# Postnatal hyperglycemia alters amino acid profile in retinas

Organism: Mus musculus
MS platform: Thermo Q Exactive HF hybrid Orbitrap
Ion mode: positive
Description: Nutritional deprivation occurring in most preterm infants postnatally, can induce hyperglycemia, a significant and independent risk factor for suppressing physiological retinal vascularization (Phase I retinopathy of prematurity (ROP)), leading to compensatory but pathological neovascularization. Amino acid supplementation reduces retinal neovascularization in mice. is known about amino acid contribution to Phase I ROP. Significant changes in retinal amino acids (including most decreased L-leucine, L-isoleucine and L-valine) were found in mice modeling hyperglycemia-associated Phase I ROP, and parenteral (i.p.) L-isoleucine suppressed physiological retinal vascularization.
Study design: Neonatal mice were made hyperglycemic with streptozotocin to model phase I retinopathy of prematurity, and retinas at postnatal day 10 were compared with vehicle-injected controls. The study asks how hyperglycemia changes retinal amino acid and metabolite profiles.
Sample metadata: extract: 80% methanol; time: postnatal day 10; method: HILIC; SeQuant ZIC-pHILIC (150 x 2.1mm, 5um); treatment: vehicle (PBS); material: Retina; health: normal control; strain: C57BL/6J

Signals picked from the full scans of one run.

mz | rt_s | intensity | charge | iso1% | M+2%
240.0499 | 1023 | 2.5e4 | - | - | -
74.1086 | 1023 | 2.1e4 | - | - | -
321.9706 | 1024 | 5.1e4 | - | - | -
343.9415 | 1024 | 4.0e4 | - | - | -
189.1119 | 1024 | 3.9e4 | - | - | -
344.1716 | 1024 | 3.5e4 | - | - | -
556.1502 | 1025 | 4.2e4 | - | - | -
212.0397 | 1025 | 3.2e4 | - | - | -
322.1852 | 1025 | 2.8e4 | - | - | -
144.1019 | 1025 | 2.7e4 | - | - | -
190.1566 | 1025 | 2.3e4 | - | - | -
161.1283 | 1027 | 1.5e5 | 1 | 7 | -
445.0141 | 1027 | 2.5e4 | - | - | -
234.0769 | 1028 | 2.3e5 | - | - | -
243.1574 | 1028 | 1.2e5 | 2 | 23 | -
410.0043 | 1028 | 6.1e4 | 1 | 13 | -
100.0942 | 1028 | 2.3e4 | - | - | -
193.0946 | 1032 | 4.2e4 | - | - | -
338.3413 | 1033 | 1.1e5 | - | - | -
152.0917 | 1033 | 6.5e4 | - | - | -
83.0862 | 1038 | 5.2e4 | - | - | -
242.9071 | 1038 | 4.2e4 | - | - | -
217.9500 | 1038 | 3.4e4 | - | - | -
183.9745 | 1039 | 3.7e4 | - | - | -
236.9978 | 1039 | 3.4e4 | - | - | -
183.9650 | 1040 | 3.1e4 | - | - | -
164.9300 | 1042 | 2.4e5 | - | - | -
262.9065 | 1043 | 3.6e4 | - | - | -
262.8971 | 1043 | 2.8e4 | - | - | -
100.0946 | 1043 | 2.4e4 | - | - | -
220.9252 | 1045 | 6.9e4 | - | - | -
226.9042 | 1046 | 3.7e4 | - | - | -
191.1388 | 1054 | 1.4e5 | 1 | 7 | -
612.7665 | 1054 | 3.2e4 | - | - | -
204.9223 | 1054 | 2.1e4 | - | - | -
155.0790 | 1057 | 1.3e5 | - | - | -
70.0658 | 1057 | 8.5e4 | - | - | -
177.0609 | 1057 | 5.4e4 | - | - | -
217.0534 | 1060 | 2.2e4 | - | - | -
177.0869 | 1061 | 3.4e4 | - | - | -
133.0693 | 1062 | 3.0e4 | - | - | -
612.5523 | 1062 | 2.2e4 | - | - | -
714.7267 | 1064 | 7.7e4 | - | - | -
779.7923 | 1064 | 2.3e4 | - | - | -
714.4760 | 1071 | 4.6e4 | 3 | 134 | -
612.8387 | 1071 | 3.2e4 | - | - | -
714.6428 | 1072 | 7.0e4 | - | - | -
779.6103 | 1072 | 3.8e4 | - | - | -
779.7011 | 1072 | 3.2e4 | - | - | -
779.4282 | 1072 | 2.8e4 | - | - | -
659.5940 | 1073 | 3.0e4 | - | - | -
612.6232 | 1073 | 2.4e4 | - | - | -
714.5601 | 1075 | 6.5e4 | - | - | -
359.2401 | 1075 | 3.0e4 | - | - | -
660.0566 | 1076 | 4.1e4 | - | - | -
714.9775 | 1076 | 3.4e4 | - | - | -
96.9579 | 1076 | 3.2e4 | - | - | -
659.7483 | 1078 | 5.3e4 | - | - | -
659.8252 | 1078 | 4.9e4 | - | - | -
659.9797 | 1078 | 3.9e4 | - | - | -
779.3368 | 1078 | 2.3e4 | - | - | -
239.9318 | 1080 | 3.3e4 | - | - | -
112.0873 | 1083 | 5.9e4 | - | - | -
714.8935 | 1083 | 5.0e4 | - | - | -
612.6952 | 1085 | 3.8e4 | - | - | -
161.1650 | 1085 | 2.7e4 | - | - | -
161.0911 | 1085 | 2.4e4 | - | - | -
612.9816 | 1085 | 2.2e4 | - | - | -
183.1103 | 1086 | 6.2e4 | - | - | -
162.9843 | 1086 | 3.9e4 | - | - | -
779.5193 | 1086 | 3.4e4 | - | - | -
205.0922 | 1086 | 3.3e4 | - | - | -
612.7664 | 1086 | 2.7e4 | - | - | -
130.0864 | 1087 | 1.2e5 | - | - | -
164.0668 | 1087 | 7.5e4 | - | - | -
84.0814 | 1087 | 5.5e4 | - | - | -
451.1194 | 1087 | 3.0e4 | - | - | -
715.0604 | 1087 | 2.9e4 | - | - | -
714.3924 | 1087 | 2.9e4 | - | - | -
270.8844 | 1087 | 2.2e4 | - | - | -
255.0972 | 1089 | 8.6e4 | 1 | 13 | -
98.0970 | 1089 | 3.0e4 | - | - | -
144.1019 | 1090 | 7.3e4 | - | - | -
659.9023 | 1090 | 4.5e4 | - | - | -
161.1660 | 1090 | 2.1e4 | - | - | -
659.6710 | 1092 | 5.0e4 | - | - | -
251.1597 | 1094 | 2.9e4 | - | - | -
186.9118 | 1099 | 6.9e4 | - | - | -
246.2513 | 1099 | 5.1e4 | - | - | -
229.1545 | 1100 | 3.4e4 | - | - | -
268.1627 | 1101 | 5.3e4 | - | - | -
238.8978 | 1101 | 2.2e4 | - | - | -
144.1075 | 1101 | 2.1e4 | - | - | -
234.9175 | 1103 | 9.3e4 | - | - | -
247.1782 | 1103 | 5.4e4 | - | - | -
124.0961 | 1103 | 4.8e4 | - | - | -
246.1121 | 1107 | 3.8e4 | - | - | -
325.1602 | 1110 | 5.9e4 | - | - | -
106.9720 | 1110 | 4.7e4 | - | - | -
714.8937 | 1112 | 2.7e4 | - | - | -
164.9205 | 1114 | 1.1e5 | - | - | -
268.8930 | 1114 | 4.5e4 | - | - | -
203.9555 | 1115 | 6.0e4 | - | - | -
274.9099 | 1115 | 3.4e4 | - | - | -
186.9439 | 1117 | 3.0e4 | - | - | -
142.9386 | 1118 | 1.0e5 | - | - | -
144.9275 | 1118 | 6.8e4 | - | - | -
204.9129 | 1118 | 4.7e4 | - | - | -
347.1422 | 1118 | 3.0e4 | - | - | -
274.9359 | 1118 | 2.7e4 | - | - | -
120.9725 | 1118 | 2.3e4 | - | - | -
202.9214 | 1119 | 1.1e5 | - | - | -
162.9290 | 1119 | 7.4e4 | - | - | -
250.0506 | 1119 | 3.3e4 | - | - | -
136.9499 | 1119 | 2.9e4 | - | - | -
296.9179 | 1121 | 3.4e4 | - | - | -
168.9460 | 1122 | 1.8e5 | - | - | -
88.0875 | 1130 | 3.5e4 | - | - | -
105.1027 | 1132 | 3.9e4 | - | - | -
130.0974 | 1135 | 2.8e4 | - | - | -
147.0802 | 1140 | 1.3e5 | - | - | -
231.0689 | 1142 | 2.1e5 | - | - | -
225.0519 | 1142 | 2.9e4 | - | - | -
311.0259 | 1142 | 2.4e4 | - | - | -
289.0437 | 1145 | 4.3e4 | - | - | -
147.0795 | 1147 | 1.9e5 | - | - | -
169.1338 | 1147 | 2.5e4 | - | - | -
130.0601 | 1149 | 5.5e4 | - | - | -
147.0479 | 1149 | 2.7e4 | - | - | -
84.0678 | 1149 | 2.4e4 | - | - | -
212.0402 | 1149 | 2.3e4 | - | - | -
170.0979 | 1150 | 1.1e5 | - | - | -
185.0684 | 1150 | 5.1e4 | - | - | -
353.1466 | 1150 | 3.1e4 | - | - | -
294.2212 | 1150 | 2.4e4 | - | - | -
214.0987 | 1150 | 2.2e4 | - | - | -
173.1282 | 1150 | 2.1e4 | - | - | -
289.0530 | 1151 | 6.4e4 | - | - | -
257.1524 | 1151 | 6.3e4 | 1 | 16 | -
199.1164 | 1151 | 4.9e4 | - | - | -
147.2094 | 1151 | 4.3e4 | - | - | -
147.1776 | 1151 | 2.7e4 | - | - | -
267.0617 | 1153 | 3.9e4 | - | - | -
84.0951 | 1153 | 3.0e4 | - | - | -
155.1614 | 1153 | 2.9e4 | - | - | -
212.1497 | 1153 | 2.8e4 | - | - | -
101.1078 | 1153 | 2.7e4 | - | - | -
293.2177 | 1154 | 1.9e5 | - | - | -
359.1635 | 1154 | 1.9e5 | 1 | 14 | -
148.1098 | 1154 | 1.6e5 | 1 | 7 | -
315.1997 | 1154 | 1.2e5 | 1 | 14 | -
257.9323 | 1154 | 9.5e4 | - | - | -
266.0783 | 1154 | 4.3e4 | - | - | -
443.1461 | 1154 | 3.7e4 | - | - | -
323.2139 | 1154 | 2.7e4 | - | - | -
207.0502 | 1154 | 2.6e4 | - | - | -
267.0711 | 1154 | 2.3e4 | - | - | -
136.1000 | 1154 | 2.2e4 | - | - | -
177.1087 | 1155 | 2.2e5 | - | - | -
154.1235 | 1155 | 1.3e5 | - | - | -
337.1816 | 1155 | 1.0e5 | 1 | 18 | -
199.0905 | 1155 | 8.3e4 | - | - | -
267.1123 | 1155 | 5.4e4 | - | - | -
226.0858 | 1155 | 5.1e4 | - | - | -
230.0953 | 1155 | 5.0e4 | - | - | -
366.2144 | 1155 | 5.0e4 | - | - | -
311.0350 | 1155 | 4.9e4 | - | - | -
527.2516 | 1155 | 4.5e4 | - | - | -
301.2320 | 1155 | 3.8e4 | - | - | -
331.1647 | 1155 | 3.8e4 | - | - | -
112.0760 | 1155 | 3.5e4 | - | - | -
212.0384 | 1155 | 3.4e4 | - | - | -
367.1778 | 1155 | 3.4e4 | - | - | -
154.1299 | 1155 | 3.2e4 | - | - | -
399.1562 | 1155 | 3.1e4 | - | - | -
479.1226 | 1155 | 2.4e4 | - | - | -
345.1959 | 1155 | 2.3e4 | - | - | -
408.9931 | 1157 | 2.5e4 | - | - | -
147.1459 | 1158 | 1.6e5 | - | - | -
130.1135 | 1159 | 6.4e4 | - | - | -
84.0955 | 1159 | 3.0e4 | - | - | -
212.1511 | 1159 | 3.0e4 | - | - | -
155.1622 | 1159 | 2.8e4 | - | - | -
262.8877 | 1159 | 2.4e4 | - | - | -
102.0918 | 1161 | 1.3e5 | - | - | -
147.0805 | 1162 | 1.8e5 | - | - | -
128.0708 | 1162 | 1.3e5 | - | - | -
337.8986 | 1163 | 1.3e5 | - | - | -
99.0922 | 1163 | 9.2e4 | - | - | -
100.0762 | 1163 | 8.3e4 | - | - | -
130.0600 | 1163 | 3.7e4 | - | - | -
117.1026 | 1163 | 2.6e4 | - | - | -
354.9253 | 1165 | 6.4e4 | - | - | -
297.0405 | 1165 | 5.6e4 | - | - | -
147.1436 | 1165 | 5.4e4 | - | - | -
291.0235 | 1165 | 2.3e4 | - | - | -
74.0854 | 1165 | 2.2e4 | - | - | -
488.9599 | 1165 | 2.2e4 | - | - | -
364.8361 | 1166 | 3.0e4 | - | - | -
359.8807 | 1166 | 2.8e4 | - | - | -
